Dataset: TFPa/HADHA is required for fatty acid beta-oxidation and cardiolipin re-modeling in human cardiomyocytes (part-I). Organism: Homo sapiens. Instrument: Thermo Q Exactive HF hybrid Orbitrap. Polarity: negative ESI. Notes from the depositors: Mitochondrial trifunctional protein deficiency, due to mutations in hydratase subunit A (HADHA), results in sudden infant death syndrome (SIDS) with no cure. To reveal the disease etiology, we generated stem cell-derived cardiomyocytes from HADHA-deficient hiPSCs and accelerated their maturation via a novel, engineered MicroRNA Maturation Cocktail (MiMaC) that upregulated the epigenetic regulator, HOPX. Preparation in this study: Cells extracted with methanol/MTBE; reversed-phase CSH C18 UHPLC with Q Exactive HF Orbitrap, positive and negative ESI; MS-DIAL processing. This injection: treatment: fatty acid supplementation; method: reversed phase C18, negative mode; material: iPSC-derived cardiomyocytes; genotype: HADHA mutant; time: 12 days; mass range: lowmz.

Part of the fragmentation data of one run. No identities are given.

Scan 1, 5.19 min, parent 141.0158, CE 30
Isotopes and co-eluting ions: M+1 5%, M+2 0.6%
m/z 141.0192 (100) 87.3941 (25) 92.5274 (21)

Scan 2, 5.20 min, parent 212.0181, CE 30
m/z 148.1122 (100) 146.0965 (43) 92.0494 (29) 141.0003 (26) 156.0114 (19) 136.0424 (18)

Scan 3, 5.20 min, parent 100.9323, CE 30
m/z 100.9323 (100) 99.9245 (74)

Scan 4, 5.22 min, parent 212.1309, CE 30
m/z 148.1122 (100) 146.0965 (46) 141.0004 (31) 92.0493 (31) 136.0427 (22) 156.0113 (21)

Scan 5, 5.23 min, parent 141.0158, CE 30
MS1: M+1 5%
m/z 141.0194 (100) 70.0129 (27) 128.0126 (24)

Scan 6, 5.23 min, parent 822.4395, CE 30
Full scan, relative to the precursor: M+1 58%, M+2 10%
m/z 822.4374 (100) 78.9577 (78) 762.3976 (46) 196.8941 (46) 179.8913 (41) 375.2299 (39) 502.2049 (38) 303.2331 (30) 141.9591 (28) 239.2370 (28) 403.2629 (26) 804.4254 (25) 99.9246 (12) 460.1710 (11) 483.1251 (10) 459.1582 (10) 735.5356 (10) 115.9194 (10) 181.9067 (9) 219.9232 (9) 114.9483 (9) 304.2557 (9)

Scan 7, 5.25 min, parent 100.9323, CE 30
m/z 100.9324 (100) 97.7914 (2)

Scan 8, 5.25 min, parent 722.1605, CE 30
m/z 303.2329 (100) 436.2836 (15) 259.2432 (7) 78.9578 (5) 418.2728 (5) 140.0106 (4) 196.0377 (4) 239.2386 (2)

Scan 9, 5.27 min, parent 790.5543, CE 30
m/z 716.5803 (100) 78.9577 (45) 168.0422 (41) 715.5771 (7) 281.2486 (6) 329.2486 (5) 283.2640 (5) 169.0458 (4) 703.5201 (4) 284.2674 (4) 152.9948 (4) 790.5455 (4) 285.2684 (2)

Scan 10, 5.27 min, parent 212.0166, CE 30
m/z 148.1122 (100) 146.0966 (46) 141.0005 (30) 92.0493 (27) 156.0113 (20) 136.0428 (17) 134.0271 (5)

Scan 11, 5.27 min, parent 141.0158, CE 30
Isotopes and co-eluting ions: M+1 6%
m/z 141.0192 (100) 96.0141 (26) 89.6856 (23) 82.0357 (23)

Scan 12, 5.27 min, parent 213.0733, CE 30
m/z 149.1157 (100) 147.0999 (42) 93.0527 (19) 142.0038 (18) 92.0492 (14) 141.0005 (13) 136.0427 (12) 157.0145 (12) 156.0117 (8) 148.1126 (8) 137.0454 (7)

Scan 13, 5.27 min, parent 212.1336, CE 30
m/z 148.1122 (100) 146.0965 (44) 92.0493 (29) 141.0002 (27) 156.0112 (18) 136.0425 (18) 134.0273 (5)

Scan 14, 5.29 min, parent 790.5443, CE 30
m/z 716.5805 (100) 78.9577 (40) 168.0423 (39) 329.2488 (18) 281.2487 (16) 790.5442 (8) 284.2675 (7) 715.5767 (7) 283.2645 (7) 152.9949 (6) 703.5210 (6) 285.2610 (5) 169.0456 (4) 282.2526 (3) 420.2626 (2) 478.2929 (2)

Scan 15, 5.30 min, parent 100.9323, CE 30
m/z 100.9323 (100) 99.9246 (71) 101.1826 (2)

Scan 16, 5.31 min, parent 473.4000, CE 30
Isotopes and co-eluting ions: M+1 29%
m/z 473.4003 (100) 267.2688 (2)

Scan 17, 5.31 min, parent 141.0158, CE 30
m/z 104.5872 (100) 117.5273 (92)

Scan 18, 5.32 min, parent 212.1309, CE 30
m/z 148.1122 (100) 146.0964 (43) 141.0005 (32) 92.0493 (26) 136.0426 (25) 156.0114 (21)

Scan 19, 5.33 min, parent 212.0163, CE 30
m/z 148.1122 (100) 146.0965 (45) 141.0005 (32) 92.0493 (31) 156.0114 (25) 136.0426 (22)

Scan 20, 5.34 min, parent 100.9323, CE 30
m/z 100.9323 (100) 73.5591 (3) 71.9310 (2) 75.6660 (2)

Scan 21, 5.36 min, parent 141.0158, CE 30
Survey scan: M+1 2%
m/z 141.0194 (100) 94.6928 (52) 112.9959 (51) 113.3946 (48)

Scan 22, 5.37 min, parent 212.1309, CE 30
m/z 148.1122 (100) 146.0965 (46) 141.0004 (33) 92.0492 (28) 156.0115 (24) 136.0427 (22) 134.0270 (6)

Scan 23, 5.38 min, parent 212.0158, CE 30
m/z 148.1121 (100) 146.0964 (42) 141.0004 (30) 92.0492 (30) 136.0427 (21) 156.0113 (20) 212.0134 (7) 134.0271 (5)

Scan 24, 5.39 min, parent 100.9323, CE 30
m/z 100.9324 (100) 99.9246 (91)

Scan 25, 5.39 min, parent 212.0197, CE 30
m/z 148.1122 (100) 146.0965 (41) 141.0004 (27) 92.0493 (26) 156.0115 (18) 136.0427 (18)

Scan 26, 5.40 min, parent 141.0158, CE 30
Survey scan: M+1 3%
m/z 141.0195 (100) 109.9337 (26) 108.8391 (26)

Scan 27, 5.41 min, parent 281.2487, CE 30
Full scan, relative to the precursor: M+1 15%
m/z 281.2487 (100) 281.3227 (1)

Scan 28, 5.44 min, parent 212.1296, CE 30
m/z 148.1122 (100) 146.0966 (43) 141.0005 (30) 92.0494 (26) 156.0116 (20) 136.0426 (19)

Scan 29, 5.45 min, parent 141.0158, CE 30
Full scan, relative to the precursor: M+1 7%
m/z 141.0195 (100) 128.2832 (26) 75.2282 (24) 108.5679 (22)

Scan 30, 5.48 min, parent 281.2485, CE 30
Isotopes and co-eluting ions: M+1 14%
m/z 281.2485 (100)

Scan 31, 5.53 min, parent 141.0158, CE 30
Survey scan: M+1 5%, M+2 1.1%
m/z 114.0086 (100) 113.9277 (89) 116.9595 (79) 75.1074 (73) 87.0241 (72)

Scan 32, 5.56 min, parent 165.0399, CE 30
m/z 149.0085 (100) 165.0400 (33) 74.9897 (3) 121.0282 (2) 93.0001 (2) 91.0209 (2)

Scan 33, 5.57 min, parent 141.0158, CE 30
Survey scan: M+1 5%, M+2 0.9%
m/z 141.0190 (100) 97.9623 (60)

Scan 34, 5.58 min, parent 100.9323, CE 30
m/z 100.9323 (100) 72.1894 (1) 76.2848 (1) 83.7035 (1) 73.4629 (1) 72.7389 (1)

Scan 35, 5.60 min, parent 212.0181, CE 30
m/z 148.1121 (100) 146.0965 (41) 92.0493 (29) 141.0003 (28) 136.0426 (23) 156.0114 (19)

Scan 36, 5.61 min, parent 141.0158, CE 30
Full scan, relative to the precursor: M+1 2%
m/z 141.0196 (100) 80.2118 (21)

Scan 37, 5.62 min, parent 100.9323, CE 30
m/z 100.9324 (100) 70.8780 (1) 82.5077 (1)

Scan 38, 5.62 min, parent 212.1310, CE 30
m/z 148.1121 (100) 146.0964 (41) 141.0003 (31) 92.0493 (29) 156.0115 (22) 136.0427 (22) 134.0269 (5)

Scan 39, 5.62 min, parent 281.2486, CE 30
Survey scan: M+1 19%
m/z 281.2487 (100) 127.9996 (1)

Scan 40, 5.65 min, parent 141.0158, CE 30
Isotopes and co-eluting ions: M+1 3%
m/z 141.0197 (100) 116.6736 (48) 127.8033 (44) 129.1557 (41) 73.2080 (41) 74.2522 (39) 84.2065 (39)

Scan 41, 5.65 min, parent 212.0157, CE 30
m/z 148.1122 (100) 146.0965 (47) 141.0004 (32) 92.0493 (27) 136.0427 (22) 156.0114 (21)

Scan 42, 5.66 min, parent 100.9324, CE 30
m/z 100.9324 (100) 82.2774 (2) 74.0696 (2)

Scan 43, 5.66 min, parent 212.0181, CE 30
m/z 148.1121 (100) 146.0965 (44) 92.0494 (28) 141.0006 (28) 156.0115 (21) 136.0426 (18) 134.0273 (5)

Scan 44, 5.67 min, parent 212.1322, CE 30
m/z 148.1121 (100) 146.0965 (43) 141.0006 (30) 92.0492 (28) 136.0427 (22) 156.0115 (21) 134.0271 (6)

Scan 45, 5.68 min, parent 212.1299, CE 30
m/z 148.1121 (100) 146.0964 (47) 92.0493 (30) 141.0002 (30) 136.0427 (24) 156.0115 (19) 134.0269 (6)

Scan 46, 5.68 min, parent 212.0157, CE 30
m/z 148.1122 (100) 146.0965 (44) 141.0005 (28) 92.0493 (23) 156.0115 (21) 136.0427 (20)

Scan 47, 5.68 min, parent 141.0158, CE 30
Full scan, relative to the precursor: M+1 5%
m/z 141.0195 (100) 99.2832 (43) 112.4783 (40) 70.6194 (39) 108.9586 (38)

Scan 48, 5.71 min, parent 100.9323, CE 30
m/z 100.9324 (100) 77.1643 (1)

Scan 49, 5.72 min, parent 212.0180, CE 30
m/z 148.1122 (100) 146.0965 (46) 141.0002 (29) 92.0493 (29) 136.0425 (26) 156.0116 (19) 134.0273 (6) 212.0155 (6)

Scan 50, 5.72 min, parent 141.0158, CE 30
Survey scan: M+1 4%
m/z 141.0201 (100) 141.0449 (60)

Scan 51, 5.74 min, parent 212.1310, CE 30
m/z 148.1121 (100) 146.0965 (42) 141.0004 (27) 92.0493 (26) 136.0426 (23) 156.0115 (20) 134.0267 (5)

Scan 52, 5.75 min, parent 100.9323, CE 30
m/z 100.9323 (100) 99.9246 (79)

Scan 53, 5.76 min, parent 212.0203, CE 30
m/z 148.1122 (100) 146.0966 (49) 141.0005 (30) 92.0494 (30) 136.0428 (20) 156.0117 (19)

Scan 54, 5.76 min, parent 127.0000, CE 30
m/z 80.0773 (100) 91.9305 (96) 84.9977 (93) 72.9008 (84) 99.0804 (83) 119.0676 (80)

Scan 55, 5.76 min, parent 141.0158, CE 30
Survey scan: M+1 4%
m/z 141.0197 (100) 88.6567 (60) 105.1810 (56)

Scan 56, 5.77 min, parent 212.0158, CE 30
m/z 148.1122 (100) 146.0965 (44) 92.0493 (29) 141.0005 (26) 136.0426 (21) 156.0113 (19) 134.0269 (6)

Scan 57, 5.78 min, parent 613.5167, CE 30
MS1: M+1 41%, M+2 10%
m/z 553.5278 (100) 481.2987 (86) 304.2477 (31) 552.5360 (16) 296.2871 (16)

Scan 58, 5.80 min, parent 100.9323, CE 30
m/z 100.9323 (100) 85.4156 (2) 95.7185 (2) 78.9232 (2)

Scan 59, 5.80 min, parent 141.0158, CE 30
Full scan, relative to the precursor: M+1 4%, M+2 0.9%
m/z 141.0191 (100) 107.4186 (59)

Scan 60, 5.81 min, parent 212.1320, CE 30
m/z 148.1122 (100) 146.0965 (45) 141.0003 (30) 92.0493 (29) 136.0426 (23) 156.0114 (18) 134.0269 (6)

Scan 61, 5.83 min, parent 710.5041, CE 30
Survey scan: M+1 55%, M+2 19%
m/z 115.9196 (100) 158.9746 (50) 100.9324 (31)

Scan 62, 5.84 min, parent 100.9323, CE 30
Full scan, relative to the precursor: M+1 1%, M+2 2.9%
m/z 100.9324 (100) 74.5754 (1) 83.9300 (1)

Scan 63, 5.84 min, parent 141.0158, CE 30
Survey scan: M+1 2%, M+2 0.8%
m/z 141.0193 (100) 114.0088 (42)
